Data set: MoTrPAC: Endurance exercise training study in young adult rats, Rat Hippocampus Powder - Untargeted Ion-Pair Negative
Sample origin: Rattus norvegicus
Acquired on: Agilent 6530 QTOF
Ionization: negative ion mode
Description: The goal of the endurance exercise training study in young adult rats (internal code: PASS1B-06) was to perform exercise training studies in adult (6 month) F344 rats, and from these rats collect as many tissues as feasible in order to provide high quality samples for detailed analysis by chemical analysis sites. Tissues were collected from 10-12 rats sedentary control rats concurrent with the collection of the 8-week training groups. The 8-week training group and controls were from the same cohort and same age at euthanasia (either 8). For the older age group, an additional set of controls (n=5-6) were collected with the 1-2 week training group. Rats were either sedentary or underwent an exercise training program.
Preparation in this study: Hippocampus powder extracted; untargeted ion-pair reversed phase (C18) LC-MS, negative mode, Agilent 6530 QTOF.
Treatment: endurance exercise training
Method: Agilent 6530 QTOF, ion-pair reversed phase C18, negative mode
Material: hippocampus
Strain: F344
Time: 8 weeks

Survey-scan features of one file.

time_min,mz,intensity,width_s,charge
7.01,178.884,1.8e3,11,-
7.01,791.097,1.8e3,9,-
7.01,1135.041,1.6e3,5,-
7.01,1113.055,1.6e3,8,-
7.01,889.075,1.6e3,8,-
7.01,1149.062,1.5e3,7,-
7.01,1143.039,1.4e3,8,-
7.01,1091.072,1.4e3,8,-
7.01,490.925,1.4e3,7,-
7.01,1134.111,1.3e3,11,-
7.01,707.999,1.3e3,6,-
7.01,486.047,1.3e3,10,-
7.01,1055.055,1.2e3,4,-
7.01,1165.021,1.1e3,5,-
7.01,1129.023,1.1e3,7,-
7.01,1016.090,1.1e3,8,-
7.01,1133.116,1.1e3,7,-
7.01,350.110,1.1e3,5,-
7.01,917.970,1.1e3,8,-
7.01,611.144,1.1e3,16,-
7.01,985.105,1.0e3,4,-
7.01,1120.157,1.0e3,9,-
7.01,1189.043,1.0e3,9,-
7.03,210.911,2.8e3,22,-
7.03,887.141,2.1e3,5,1
7.03,560.008,1.9e3,13,-
7.03,596.009,1.7e3,10,-
7.03,880.015,1.6e3,9,-
7.03,807.063,1.5e3,8,-
7.03,805.978,1.4e3,13,-
7.03,693.982,1.3e3,5,-
7.03,931.999,1.3e3,5,-
7.03,1023.051,1.2e3,6,-
7.03,783.995,1.2e3,9,-
7.03,925.082,1.0e3,7,-
7.03,953.975,1.0e3,8,-
7.03,864.082,9.9e2,8,-
7.03,938.020,9.7e2,9,-
7.05,550.111,3.5e3,5,-
7.05,328.937,2.3e3,17,-
7.05,1051.949,2.2e3,17,-
7.05,692.053,1.5e3,9,-
7.05,933.935,1.2e3,7,-
7.05,799.957,1.1e3,5,-
7.05,826.028,1.1e3,5,-
7.05,580.060,9.4e2,7,-
7.06,222.978,1.2e3,9,-
7.06,1053.028,9.9e2,6,-
7.08,1037.931,1.3e3,50,-
7.08,474.978,1.2e3,9,-
7.08,341.004,1.1e3,16,-
7.08,572.093,9.6e2,6,-
7.10,496.960,1.3e3,5,-
7.10,362.989,9.5e2,8,-
7.11,608.959,9.8e2,6,-
7.13,347.103,2.8e3,6,-
7.13,672.260,2.2e3,7,-
7.13,1042.049,1.2e3,10,-
7.13,1064.029,1.0e3,9,-
7.13,178.018,9.9e2,5,-
7.15,914.100,3.9e3,6,1
7.15,1010.210,3.6e3,5,-
7.15,894.048,3.3e3,9,-
7.15,916.034,1.9e3,7,-
7.15,991.167,1.6e3,5,-
7.15,459.031,1.4e3,10,-
7.15,696.007,1.0e3,13,-
7.16,908.071,2.1e3,6,1
7.16,812.045,1.6e3,9,-
7.16,1139.123,1.3e3,7,-
7.16,1016.638,1.2e3,10,-
7.16,319.044,1.2e3,8,-
7.16,1072.131,1.2e3,8,-
7.18,906.136,3.0e3,7,1
7.18,601.079,2.6e3,8,2
7.18,746.109,2.3e3,10,-
7.18,652.046,1.9e3,9,-
7.18,1068.627,1.1e3,6,2
7.18,1132.113,9.9e2,8,-
7.18,928.113,9.2e2,8,-
7.20,468.129,2.8e3,11,1
7.20,1064.628,2.2e3,8,2
7.20,655.993,1.1e3,10,-
7.20,752.095,1.1e3,6,-
7.21,954.613,3.0e3,7,1
7.21,1015.637,2.9e3,8,2
7.21,982.151,2.6e3,10,1
7.21,1012.631,2.6e3,8,2
7.21,818.058,2.1e3,10,1
7.21,408.011,1.6e3,8,-
7.21,603.048,1.2e3,13,-
7.21,1023.622,1.1e3,8,-
7.21,943.625,1.0e3,6,-
7.21,951.608,1.0e3,6,-
7.23,698.078,3.8e3,9,1
7.23,820.090,1.8e3,11,-
7.23,955.115,1.6e3,8,2
7.23,1131.236,1.3e3,7,-
7.23,962.594,1.3e3,5,-
7.23,778.038,1.2e3,10,-
7.23,809.151,1.1e3,11,-
7.23,1071.631,1.1e3,7,-
7.23,1065.629,1.0e3,5,-
7.25,576.030,3.7e3,10,1
7.25,952.138,2.2e3,8,-
7.25,612.070,1.9e3,9,-
7.25,802.023,1.6e3,13,-
7.25,660.010,9.6e2,11,-
7.25,831.131,9.2e2,8,-
7.26,638.024,3.1e3,11,1
7.26,804.044,1.7e3,11,-
7.26,146.046,1.6e3,8,-
7.26,766.085,1.5e3,11,-
7.26,880.034,1.3e3,17,1
7.26,674.335,1.2e3,7,-
7.26,826.105,1.1e3,15,-
7.26,798.028,1.0e3,10,-
7.28,322.045,3.9e3,10,-
7.28,747.081,3.8e3,13,1
7.28,61.989,2.7e3,16,-
7.28,726.041,2.6e3,7,-
7.28,902.091,1.2e3,8,-
7.28,1177.162,1.2e3,4,-
7.28,823.627,1.1e3,5,-
7.28,508.030,1.1e3,11,-
7.30,1029.113,2.4e3,9,1
7.30,1023.100,2.2e3,8,-
7.30,1105.107,1.9e3,9,1
7.30,508.108,1.4e3,7,-
7.30,422.996,1.1e3,16,-
7.30,1141.107,1.1e3,5,-
7.30,629.125,9.7e2,12,-
7.31,645.095,3.6e3,7,1
7.31,1127.089,2.0e3,10,1
7.31,566.106,1.9e3,8,-
7.31,358.947,1.2e3,13,-
7.31,89.025,9.8e2,10,-
7.31,99.926,9.6e2,19,-
7.33,519.051,3.6e3,7,-
7.33,966.095,3.0e3,5,-
7.33,604.056,2.5e3,8,-
7.33,960.077,1.7e3,8,-
7.33,1042.083,1.0e3,9,-
7.35,1064.071,2.3e3,5,-
7.35,667.075,1.6e3,6,-
7.35,611.143,9.9e2,35,-
7.36,404.046,1.4e3,11,-
7.36,119.947,1.3e3,16,-
7.36,453.013,1.2e3,8,-
7.38,527.009,1.4e3,8,-
7.38,580.987,1.0e3,8,-
7.38,1062.023,9.2e2,16,-
7.40,173.010,2.0e3,7,-
7.41,463.011,1.3e3,30,-
7.41,587.003,1.2e3,9,-
7.43,116.929,3.8e3,17,-
7.43,700.116,1.0e3,6,-
7.45,511.022,2.4e3,24,-
7.46,552.064,2.1e3,8,-
7.46,574.045,1.4e3,9,-
7.46,490.984,1.1e3,7,-
7.46,654.990,1.1e3,17,-
7.50,607.002,2.2e3,7,-
7.50,1024.007,1.7e3,7,-
7.50,601.105,1.5e3,5,-
7.50,711.031,1.4e3,6,-
7.50,584.991,1.2e3,6,-
7.50,963.031,1.2e3,5,-
7.50,502.991,1.0e3,13,-
7.50,859.000,1.0e3,6,-
7.50,1052.949,9.5e2,17,-
7.51,481.012,3.7e3,8,1
7.51,459.030,3.2e3,8,-
7.51,103.004,1.8e3,6,-
7.51,572.988,1.3e3,19,-
7.51,187.982,1.2e3,8,-
7.51,804.062,1.2e3,7,-
7.53,229.012,3.5e3,11,-
7.53,580.128,2.1e3,6,1
7.53,550.112,1.7e3,5,-
7.53,464.999,1.6e3,7,-
7.53,985.010,1.3e3,9,-
7.53,982.006,1.2e3,20,-
7.53,763.020,9.9e2,8,-
7.55,281.082,1.8e3,8,-
7.55,350.109,1.7e3,7,-
7.55,536.094,1.2e3,9,-
7.55,1015.022,1.1e3,11,-
7.55,484.083,1.1e3,7,-
7.55,591.003,9.6e2,7,-
7.55,741.041,9.4e2,10,-
7.56,497.003,1.5e3,18,-
7.58,482.981,1.1e3,6,-
7.60,630.986,1.2e3,15,-
7.61,578.997,1.4e3,12,-
7.61,490.988,1.4e3,13,-
7.61,473.032,1.2e3,8,-
7.63,132.924,1.1e3,34,-
7.63,456.996,1.1e3,8,-
7.65,422.997,1.5e3,13,-
7.65,115.921,1.1e3,6,-
7.65,454.173,1.0e3,12,-
7.66,130.945,3.8e3,28,-
7.66,505.001,2.5e3,8,-
7.66,652.079,1.5e3,6,-
7.66,214.182,1.4e3,12,-
7.66,579.006,1.1e3,11,-
7.66,498.986,1.1e3,32,-
7.66,572.993,1.1e3,9,-
7.66,482.997,1.0e3,9,-
7.66,221.031,9.9e2,7,-
7.68,608.117,4.1e3,6,1
7.68,400.080,3.8e3,6,-
7.68,630.098,2.5e3,7,-
7.68,476.067,2.4e3,5,-
7.68,303.033,1.7e3,7,-
7.68,59.015,1.5e3,26,-
7.68,478.024,1.4e3,7,-
7.68,564.082,1.3e3,6,-
7.68,580.053,1.3e3,11,-
7.68,577.018,1.2e3,7,-
7.68,644.097,1.0e3,4,-
7.68,912.114,9.9e2,6,-
7.70,704.119,3.8e3,6,1
7.70,325.015,3.7e3,8,-
7.70,482.083,3.2e3,5,-
7.70,682.137,3.0e3,6,-
7.70,498.054,2.1e3,9,-
7.70,682.091,2.1e3,7,1
7.70,726.102,1.7e3,4,-
7.70,779.186,1.6e3,4,-
7.70,463.076,1.4e3,4,-
7.70,802.049,1.1e3,5,-
7.70,609.014,1.1e3,10,-
7.71,527.012,1.7e3,12,-
7.71,964.102,1.4e3,6,-
7.71,889.035,1.1e3,6,-
7.71,986.130,1.1e3,7,-
7.71,485.056,1.1e3,4,-
7.71,629.005,1.1e3,4,-
7.71,638.998,1.1e3,7,-
7.71,780.056,9.6e2,12,-
7.71,673.026,9.3e2,7,-
7.73,541.034,3.2e3,6,-
7.73,489.041,2.9e3,8,-
7.73,585.042,2.9e3,8,-
7.73,445.011,2.4e3,7,-
7.73,363.007,1.9e3,9,-
7.73,607.026,1.8e3,7,-
7.73,920.137,1.5e3,7,-
7.73,533.004,1.3e3,9,-
7.73,496.193,1.2e3,8,-
7.73,942.123,1.2e3,6,-
7.73,957.966,1.2e3,20,-
7.73,867.056,1.1e3,8,-
7.73,578.194,1.0e3,8,-
7.73,417.013,9.4e2,6,-
7.75,548.097,3.0e3,7,1
7.75,585.046,2.9e3,9,-
7.75,520.996,2.4e3,12,-
7.75,438.993,2.3e3,9,-
7.75,602.999,1.7e3,8,-
7.75,823.046,1.6e3,8,-
7.75,570.078,1.5e3,8,-
7.76,563.018,2.0e3,5,-
7.76,620.999,1.9e3,7,-
7.76,358.947,1.2e3,8,-
7.76,1015.025,1.1e3,4,-
7.76,584.996,1.1e3,6,-
7.76,830.106,1.0e3,4,-
7.76,660.989,9.2e2,5,-
7.78,429.021,3.2e3,7,-
7.78,711.030,1.8e3,6,-
7.78,338.990,1.5e3,7,-
7.78,733.012,1.3e3,6,-
7.80,642.981,1.0e3,6,-
7.80,96.970,9.9e2,15,-
7.81,168.991,1.8e3,8,-
7.81,594.972,1.0e3,13,-
7.81,423.026,9.7e2,6,-
7.83,268.916,3.4e3,11,-
7.85,605.040,3.5e3,9,1
7.85,702.134,2.2e3,6,-
7.85,775.039,1.9e3,6,-
7.85,511.036,1.9e3,7,-
7.85,797.019,1.8e3,9,-
7.85,627.066,1.5e3,7,-
7.85,1143.036,1.1e3,10,-
7.85,536.992,1.1e3,8,-
7.85,634.965,1.0e3,6,-
7.86,861.026,4.2e3,7,1
7.86,420.998,3.9e3,6,-
7.86,422.955,3.4e3,7,-
7.86,553.048,2.4e3,7,1
7.86,449.058,2.4e3,6,-
7.86,502.999,2.2e3,6,-
7.86,767.021,2.0e3,8,-
7.86,685.011,2.0e3,5,-
7.86,509.015,1.9e3,8,-
7.86,1121.053,1.7e3,8,1
7.86,650.071,1.6e3,6,-
7.86,599.987,1.5e3,7,-
7.86,876.987,1.3e3,6,-
7.86,627.021,1.2e3,8,-
7.86,1113.040,1.2e3,9,-
7.86,967.020,1.1e3,9,-
7.86,945.041,1.1e3,6,-
7.86,865.069,1.1e3,7,-
7.86,1053.004,1.0e3,5,-
7.88,951.058,4.2e3,6,1
7.88,345.011,3.6e3,8,-
7.88,691.027,2.9e3,7,1
7.88,1185.060,2.9e3,5,1
7.88,1163.077,2.6e3,6,1
7.88,1031.027,2.1e3,6,-
7.88,789.005,2.0e3,6,-
7.88,706.989,2.0e3,8,-
7.88,745.030,1.4e3,6,-
7.88,1091.057,1.3e3,7,-
7.88,703.000,1.2e3,16,-
7.88,690.017,1.1e3,8,-
7.90,754.024,3.8e3,7,1
7.90,1009.046,2.0e3,6,-
7.90,1100.047,1.6e3,7,1
7.90,427.014,1.5e3,7,-
7.90,423.970,1.5e3,7,-
7.90,524.980,1.5e3,9,-
7.90,769.988,1.3e3,10,-
7.90,1094.018,1.2e3,7,-
7.90,713.009,1.2e3,5,-
7.90,946.005,1.1e3,6,-
7.90,958.997,1.0e3,6,-
7.90,606.985,1.0e3,5,-
7.90,939.988,9.6e2,9,-
7.90,1116.009,9.5e2,6,-
7.91,492.984,1.6e3,7,-
7.91,405.032,1.3e3,7,-
7.91,1037.044,1.2e3,7,-
7.91,481.019,1.2e3,7,-
7.91,748.006,1.0e3,6,-
7.96,1032.030,1.6e3,9,-
7.96,1010.047,1.2e3,9,-
7.96,1054.012,1.2e3,3,-
7.98,1049.072,3.8e3,5,-
7.98,1071.051,3.2e3,6,-
7.98,1087.022,3.0e3,5,-
7.98,1019.052,2.3e3,4,-
7.98,1079.023,1.4e3,10,-
7.98,801.992,1.2e3,5,-
7.98,1162.998,1.1e3,5,-
7.99,1043.061,3.5e3,5,1
7.99,688.043,2.0e3,5,-
7.99,1065.577,1.7e3,4,2
7.99,818.001,1.5e3,5,-
7.99,782.063,1.4e3,5,-
7.99,410.007,1.2e3,7,-
7.99,1087.557,1.1e3,4,-
7.99,718.023,1.1e3,5,-
7.99,738.999,1.1e3,5,-
7.99,923.990,1.1e3,5,-
7.99,577.020,1.0e3,4,-
8.01,622.037,3.9e3,5,-
8.01,517.002,3.7e3,5,-
8.01,532.012,3.4e3,8,-
8.01,1112.070,3.0e3,4,-
8.01,983.927,2.3e3,5,-
8.01,431.989,2.2e3,5,-
8.01,348.019,2.0e3,4,-
8.01,268.898,2.0e3,5,-
8.01,903.049,1.7e3,5,-
8.01,895.046,1.6e3,5,-
8.01,1095.559,1.5e3,5,-
8.01,1076.563,1.5e3,4,2
8.01,1092.577,1.4e3,4,-
8.01,1091.087,1.2e3,7,-
8.01,1029.029,1.1e3,4,-
8.01,1085.073,9.6e2,8,-
8.03,733.034,3.7e3,8,1
8.03,769.019,3.0e3,5,-
8.03,1139.021,2.6e3,4,1
8.03,1080.586,2.5e3,4,-
8.03,363.029,2.4e3,4,-
8.03,1124.011,1.9e3,5,-
8.03,749.041,1.8e3,5,-
8.03,810.986,1.6e3,5,-
8.03,825.993,1.4e3,4,-
8.03,913.545,1.4e3,4,-
8.03,713.057,1.3e3,4,-
8.03,797.077,1.3e3,7,-
8.03,910.560,1.2e3,4,-
8.03,899.069,1.2e3,6,-
8.03,1114.038,1.1e3,6,-
8.03,775.988,1.1e3,5,-
8.03,985.067,1.0e3,5,-
8.03,1193.029,1.0e3,5,-
8.03,845.006,9.6e2,5,-
8.08,1119.122,2.1e3,4,-
8.08,854.049,1.3e3,6,-
8.08,482.009,1.2e3,6,-
8.08,770.071,1.2e3,7,-
